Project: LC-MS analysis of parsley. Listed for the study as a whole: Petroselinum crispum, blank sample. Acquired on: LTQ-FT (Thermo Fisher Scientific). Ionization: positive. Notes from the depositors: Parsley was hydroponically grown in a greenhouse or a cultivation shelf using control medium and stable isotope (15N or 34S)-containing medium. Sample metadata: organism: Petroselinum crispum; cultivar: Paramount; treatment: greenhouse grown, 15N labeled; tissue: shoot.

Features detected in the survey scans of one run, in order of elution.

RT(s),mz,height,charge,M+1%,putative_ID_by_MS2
568,265.0154,1.4e5,-,-,
587,265.0155,2.3e5,1,31,
589,257.9770,1.4e5,-,-,
589,581.6253,1.3e5,-,-,
590,213.0180,1.5e5,-,-,
594,526.2150,1.4e5,-,-,
594,581.6042,1.3e5,-,-,
596,581.6177,1.5e5,-,-,
596,257.9769,1.5e5,1,18,
596,526.2272,1.4e5,-,-,
596,650.0383,1.4e5,-,-,
596,613.9270,1.2e5,-,-,
597,650.0457,1.4e5,-,-,
599,280.9929,2.9e5,1,7,
601,581.6402,1.7e5,-,-,
601,650.0667,1.5e5,-,-,
601,613.9528,1.3e5,-,-,
601,480.4864,1.2e5,-,-,
603,526.2502,1.4e5,-,-,
649,542.7313,3.3e5,1,6,
649,626.6927,3.0e5,1,17,
649,710.6540,2.1e5,1,26,
649,794.6153,1.5e5,1,34,
649,460.7681,1.3e5,-,-,
651,374.8084,3.4e5,-,-,
651,458.7698,3.4e5,-,-,
651,878.5774,1.4e5,1,32,
657,548.6879,1.8e5,-,-,
657,632.6494,1.6e5,-,-,
659,464.7264,2.2e5,-,-,
661,380.7650,2.1e5,-,-,
661,296.8036,1.7e5,-,-,
661,554.6442,1.3e5,-,-,
664,716.6105,1.3e5,-,-,
681,380.7746,1.3e5,-,-,
683,716.6203,1.2e5,-,-,
687,206.8851,1.4e5,-,-,
689,290.8471,9.4e5,1,3,
689,374.8084,8.4e5,1,4,
689,458.7698,8.2e5,1,4,
689,542.7314,7.2e5,1,5,
689,626.6928,6.3e5,-,-,
689,710.6542,4.2e5,-,-,
689,628.6912,3.6e5,1,6,
689,794.6157,3.0e5,-,-,
689,712.6523,2.8e5,1,10,
689,206.8859,2.4e5,-,-,
689,796.6138,2.2e5,1,14,
689,878.5775,2.2e5,1,33,
704,381.0789,1.7e5,-,-,
704,187.0264,1.5e5,-,-,
704,335.0893,1.5e5,-,-,
704,187.0258,1.3e5,-,-,
708,581.6363,1.3e5,-,-,
708,333.1333,1.2e5,-,-,
710,297.1333,2.6e6,1,10,
710,149.0700,5.5e5,1,5,
710,593.2591,3.6e5,2,44,
712,296.1364,2.7e5,1,9,
712,149.0706,2.7e5,1,11,
712,592.7607,2.1e5,-,-,
712,581.6281,1.3e5,-,-,
712,526.2362,1.2e5,-,-,
714,491.1861,3.2e5,1,21,
714,650.0529,1.2e5,-,-,
718,526.2249,1.5e5,-,-,
718,581.6140,1.5e5,-,-,
722,259.1069,2.1e5,-,-,
722,653.2383,1.6e5,1,21,
726,491.1729,3.0e5,1,16,
726,653.2252,2.0e5,1,30,
728,493.1885,4.7e5,1,18,
730,149.0569,2.9e5,-,-,
732,183.0856,1.3e5,-,-,
733,183.0858,2.2e5,-,-,
733,331.1361,1.8e5,1,12,
737,183.0856,4.9e5,1,9,
739,183.0860,6.1e5,1,7,
739,221.0420,2.3e5,-,-,
743,365.1648,7.7e5,1,11,
745,383.0946,3.4e5,1,13,
745,362.1653,1.3e5,1,13,
745,727.2254,1.2e5,1,30,
747,183.0863,8.2e5,1,6,
747,183.0856,7.5e5,1,7,
747,653.2254,2.7e5,1,22,
749,345.1387,3.1e5,1,14,
749,689.2697,1.8e5,1,33,
751,525.2020,3.2e5,1,20,
753,325.1126,4.3e5,1,13,
753,685.2384,3.5e5,1,24,
753,687.2540,3.1e5,1,26,
753,667.2284,1.7e5,1,30,
755,543.1314,2.8e5,1,20,
755,522.2023,1.6e5,-,-,
759,657.2439,1.2e5,-,-,
775,505.2020,1.5e5,1,17,
777,257.0915,1.3e5,1,14,
777,621.2257,1.2e5,1,27,
779,279.1100,1.2e5,1,9,
783,287.0889,1.2e6,1,12,
783,505.1761,1.4e5,1,22,
785,325.1125,2.6e6,1,10,
785,649.2182,5.3e5,1,26,
785,487.1655,3.5e5,1,20,
787,459.1836,5.5e5,1,17,
787,343.1233,3.4e5,1,11,
787,685.2393,1.5e5,1,27,
787,342.1393,1.2e5,1,11,
789,381.0790,8.2e5,1,12,
789,360.1497,7.8e5,1,11,
789,667.2290,1.4e5,-,-,
791,491.1734,1.7e5,1,18,
795,522.2027,1.9e5,1,22,
799,723.1948,2.9e5,1,26,
799,702.2658,2.5e5,1,21,
814,385.1335,3.6e5,1,16,
814,193.0706,2.4e5,1,8,
814,193.0700,1.9e5,1,10,
816,242.0869,1.6e5,-,-,
824,275.0786,1.3e5,1,10,
826,263.0161,5.2e5,1,8,
826,242.0869,2.4e5,1,6,
832,257.0784,6.1e5,1,12,
834,522.2024,2.9e5,-,-,
834,249.0370,2.4e5,-,-,
834,193.0707,2.0e5,-,-,
834,543.1315,1.9e5,1,17,
834,193.0701,1.8e5,-,-,
834,228.1077,1.8e5,-,-,
834,385.1334,1.2e5,1,18,
838,597.2596,4.1e5,1,18,
838,607.2074,3.5e5,1,31,
838,316.1600,2.7e5,1,12,
838,337.0893,2.0e5,-,-,
838,299.1335,1.7e5,1,18,
838,624.2340,1.4e5,-,-,
840,329.1570,4.7e5,-,-,
840,343.1362,3.2e5,1,10,
840,671.0947,1.5e5,1,25,
840,429.2092,1.4e5,-,-,
840,353.0552,1.3e5,-,-,
840,581.6362,1.2e5,-,-,
841,417.2092,1.1e6,1,16,
841,609.2078,4.4e5,1,20,
841,385.1468,3.8e5,1,13,
841,415.1936,3.4e5,-,-,
841,457.1678,3.3e5,-,-,
841,333.1308,3.1e5,1,11,
841,725.2833,2.0e5,1,25,
841,649.1662,1.7e5,1,26,
841,265.0812,1.5e5,1,7,
841,526.2373,1.4e5,-,-,
841,650.0551,1.3e5,-,-,
841,917.2813,1.3e5,-,-,
841,441.1729,1.3e5,-,-,
841,739.2622,1.2e5,-,-,
843,311.0818,2.1e6,1,10,
843,387.1987,4.3e5,1,19,
843,355.1726,4.3e5,1,11,
843,327.1413,3.6e5,1,12,
843,310.0849,2.5e5,1,13,
843,607.1928,1.8e5,1,21,
843,581.6278,1.3e5,-,-,
843,357.1881,1.3e5,-,-,
865,237.0604,1.4e5,1,10,
899,381.0789,1.5e5,-,-,
917,360.1496,2.6e5,1,13,
1238,311.0817,1.3e6,1,8,
1238,609.2079,1.5e5,1,25,
1238,310.0849,1.3e5,1,13,
1238,649.1660,1.2e5,1,24,
1499,421.1829,1.9e5,1,18,
1537,543.1116,1.2e5,1,19,
1598,351.1048,1.3e5,1,15,
1627,543.1116,3.9e5,1,17,
1674,382.2068,1.4e5,1,18,
1680,300.1650,3.1e5,1,11,
1682,328.1963,1.2e5,1,14,
1691,462.1632,2.8e5,1,15,
1720,382.2068,1.5e5,1,15,
1728,374.2017,2.7e5,1,13,
1730,402.2329,3.0e5,1,16,
1730,395.1310,2.2e5,1,15,
1787,463.2298,3.3e5,1,21,
1787,529.2404,1.4e5,1,24,
1791,483.1986,1.4e5,1,21,
1834,382.2067,5.9e5,1,15,
1834,729.3528,3.9e5,1,33,
1844,344.1912,3.1e5,1,13,
1846,418.2279,5.8e5,1,13,
1846,439.1571,4.2e5,1,14,
1846,446.2593,2.0e5,1,17,
1879,494.1863,2.3e5,-,-,
1910,430.1914,1.6e5,1,17,
1946,462.2537,1.3e6,1,16,
1946,483.1832,7.0e5,1,15,
1946,490.2855,2.7e5,1,19,
1946,445.2278,1.6e5,1,15,
1962,384.1862,1.3e5,1,15,
1974,416.2487,2.9e5,1,16,
1976,388.2172,1.2e6,1,12,
1976,409.1467,4.4e5,1,13,
1978,364.1962,7.4e5,1,13,
1989,378.1392,2.0e5,1,12,
2011,442.1914,3.3e5,-,-,
2036,506.2800,1.2e6,1,18,
2036,527.2096,6.2e5,1,21,
2036,534.3117,2.5e5,1,21,
2036,489.2540,1.5e5,1,21,
2045,450.1965,7.2e5,1,17,
2045,325.1855,2.4e5,1,14,
2059,476.2518,1.3e5,1,18,
2061,469.1497,4.1e5,1,14,
2061,448.2205,3.0e5,1,14,
2061,637.2780,1.3e5,1,27,
2061,413.1835,1.2e5,1,19,
2063,207.0912,1.9e5,1,12,
2069,657.2642,4.9e5,1,30,
2077,468.2072,6.0e5,1,17,
2077,451.1809,1.5e5,1,18,
2083,613.1760,5.6e5,1,27,
2085,453.1730,6.2e5,1,14,
2085,595.1661,2.0e5,1,27,C27H31O15+
2087,432.2432,2.8e6,1,14,
2087,460.2752,3.1e5,1,19,
2089,415.2174,1.9e5,1,17,
2095,625.1764,3.8e5,1,27,
2097,464.1756,1.5e6,1,16,
2097,910.3194,2.6e5,1,35,
2097,893.2924,1.3e5,1,44,
2099,454.2283,1.2e5,1,19,
2101,339.0922,1.6e5,-,-,
2109,366.2119,6.8e5,1,13,
2112,386.2020,1.5e5,1,15,
2116,550.3063,8.5e5,1,21,
2116,571.2362,2.3e5,1,23,
2116,578.3381,1.3e5,1,24,
2124,314.1807,2.9e5,1,11,
2132,506.2806,2.1e5,1,21,
2136,318.1182,1.5e5,1,13,
2138,492.2463,1.6e6,1,14,
2138,513.1761,3.9e5,1,15,
2138,457.2098,2.7e5,1,18,
2140,520.2782,3.5e5,1,19,
2144,342.1757,2.4e5,1,12,
2159,611.1603,2.3e5,1,29,C27H31O16+
2165,597.1812,2.5e5,1,26,
2180,504.3016,2.4e5,1,23,
2182,476.2692,4.5e6,1,15,
2182,497.1991,9.8e5,1,16,
2182,398.2018,7.8e5,1,14,
2182,459.2437,2.8e5,1,18,
2182,778.3710,1.9e5,1,37,
2182,297.1908,1.4e5,1,14,
2184,594.3334,3.3e5,1,24,
2188,463.1236,2.0e5,1,21,
2192,344.2275,8.0e5,1,12,
2192,327.2013,1.7e5,1,13,
2192,365.1571,1.3e5,1,15,
2203,611.1597,1.8e6,1,25,
2203,641.1713,3.5e5,1,26,
2203,478.2283,1.5e5,1,21,
2209,536.2728,1.2e6,1,15,
2209,557.2028,3.0e5,1,18,
2209,564.3048,1.5e5,1,20,
2211,817.2192,1.4e5,1,43,
2213,344.1335,2.2e6,1,11,
2213,670.2342,4.2e5,1,29,
2215,550.3072,1.5e5,1,22,
2217,485.2229,3.5e5,1,22,
2229,641.1700,3.4e6,1,26,
2229,358.2069,7.8e5,1,11,
2229,489.1864,2.8e5,1,20,
2229,379.1365,2.1e5,1,14,
2229,386.2385,1.3e5,1,15,
2241,346.1860,1.8e5,1,17,
2245,787.2081,4.3e5,1,39,
2247,638.3595,4.0e5,1,28,
2249,595.1645,5.7e6,1,23,
2255,450.1970,2.4e5,1,17,
2255,462.2909,1.5e5,1,18,
2257,641.1714,3.4e5,1,29,
2265,520.2955,2.5e6,1,19,
2265,541.2255,5.9e5,1,19,
2265,548.3279,2.0e5,1,25,
2265,503.2700,1.3e5,1,22,
2269,480.2439,4.0e5,1,20,
2274,580.2993,7.2e5,1,19,
2274,601.2292,2.0e5,1,23,
2278,538.2858,4.2e5,1,25,
2280,388.2538,1.1e6,1,13,
2280,371.2276,2.5e5,1,17,
2280,409.1835,2.0e5,1,15,
2282,420.1859,2.3e6,1,15,
2282,822.3384,9.1e5,1,37,
2288,594.3337,1.2e5,1,24,
2290,759.2665,2.0e5,1,40,
2294,697.1598,2.5e6,1,28,
2294,831.2340,6.5e5,1,37,
2294,357.1132,2.7e5,1,19,
2296,521.2020,2.3e5,1,25,
2298,482.2598,2.3e5,1,22,
2298,727.2085,1.5e5,1,31,
2302,519.2434,6.6e5,1,20,
2302,387.2012,3.6e5,1,16,
2302,441.2330,2.8e5,1,15,
2304,458.2596,2.7e5,1,18,
2306,682.3858,1.9e5,1,30,
2308,371.2064,1.3e5,1,16,
2314,344.1339,2.9e5,1,15,
2316,330.1943,2.0e5,1,14,
2320,402.2331,1.1e6,1,12,
2320,385.2069,1.7e5,1,15,
2320,423.1628,1.7e5,1,18,
2320,430.2648,1.2e5,1,14,
2322,727.1697,4.9e6,1,28,
2322,771.2133,3.5e5,1,37,
2324,506.3175,1.3e5,1,21,
2326,521.2019,4.3e5,1,23,
2326,556.2392,2.4e5,1,29,
2326,452.2129,1.5e5,1,21,
2332,441.2330,2.8e5,1,19,
2332,406.2436,2.6e5,1,17,
2332,458.2597,1.7e5,1,16,
2333,624.3258,4.7e5,1,21,
2333,697.1616,3.0e5,1,28,
2337,564.3219,1.6e6,1,20,
2337,592.3543,1.3e5,1,29,
2339,585.2522,3.0e5,1,22,
2341,801.1945,1.3e5,1,45,
2343,801.2215,4.0e6,1,35,
2356,432.2799,8.4e5,1,17,
2356,771.2125,3.4e5,1,37,
2356,350.2173,1.6e5,1,16,
2356,346.1495,1.6e5,1,16,
2356,333.1907,1.6e5,1,16,
2356,453.2096,1.3e5,1,19,
2356,415.2537,1.3e5,1,18,
2358,388.2540,1.6e5,1,16,
2369,697.1599,1.9e6,1,29,
2375,387.2008,2.7e6,1,16,
2375,773.3961,1.4e5,1,39,
2377,414.2334,1.3e5,1,17,
2379,400.2177,1.7e5,1,13,
2381,480.2441,1.5e5,1,23,
2381,463.2176,1.4e5,1,21,
2385,668.3522,2.1e5,1,26,
2387,727.1710,7.8e5,1,33,
2390,402.2517,3.2e5,1,16,
2390,321.1727,1.5e5,1,14,
2390,395.1498,1.5e5,1,19,
2392,374.2199,1.8e6,1,12,
2392,339.1834,1.8e5,1,17,
2398,446.2591,1.4e6,1,15,
2398,467.1889,3.3e5,1,19,
2398,429.2330,2.1e5,1,19,
2402,608.3482,1.1e6,1,23,
2404,524.2339,1.6e5,1,24,
2410,727.1712,4.3e5,1,30,
2410,389.2169,2.0e5,1,17,
2416,482.2594,4.4e5,1,19,
2416,491.1912,1.3e5,1,25,
2418,453.1885,1.5e5,1,21,
2424,476.3058,1.4e6,1,16,
2424,459.2799,2.1e5,1,17,
2424,497.2359,1.5e5,1,20,
2430,388.1996,2.6e5,1,13,
2434,712.3781,1.8e5,1,28,
2438,556.2389,2.3e5,1,26,
2438,432.2802,2.0e5,1,18,
2440,522.2183,1.2e5,1,27,
2446,482.2596,3.1e5,1,20,
2446,442.2485,1.3e5,1,25,
2448,443.2448,2.3e6,1,21,
2448,389.2167,7.5e5,1,15,
2450,783.1611,8.8e5,1,33,
2452,328.1965,1.5e5,1,10,
2454,363.1647,5.9e5,1,14,
2454,380.1915,2.1e5,1,18,
2457,652.3747,6.4e5,1,26,
2459,432.1865,1.8e5,1,19,
2461,418.2461,2.6e6,1,13,
2461,813.2086,4.3e5,1,41,
2461,446.2780,3.6e5,1,16,
2461,365.1989,3.1e5,1,15,
2461,439.1760,2.6e5,1,18,
2465,511.2153,1.6e5,1,18,
2467,490.2855,6.9e5,1,19,
2471,482.2597,1.3e5,-,-,
2473,813.1718,5.2e5,1,30,
2475,458.2595,2.8e5,1,16,
2475,441.2297,1.6e5,1,23,
2478,430.1343,2.5e5,1,19,
2482,413.1078,3.1e5,1,18,
2484,443.2447,2.8e6,1,21,
2484,520.3325,7.9e5,1,21,
2484,442.2485,1.5e5,1,25,
2484,503.3063,1.3e5,1,25,
2489,517.2281,1.4e5,1,26,
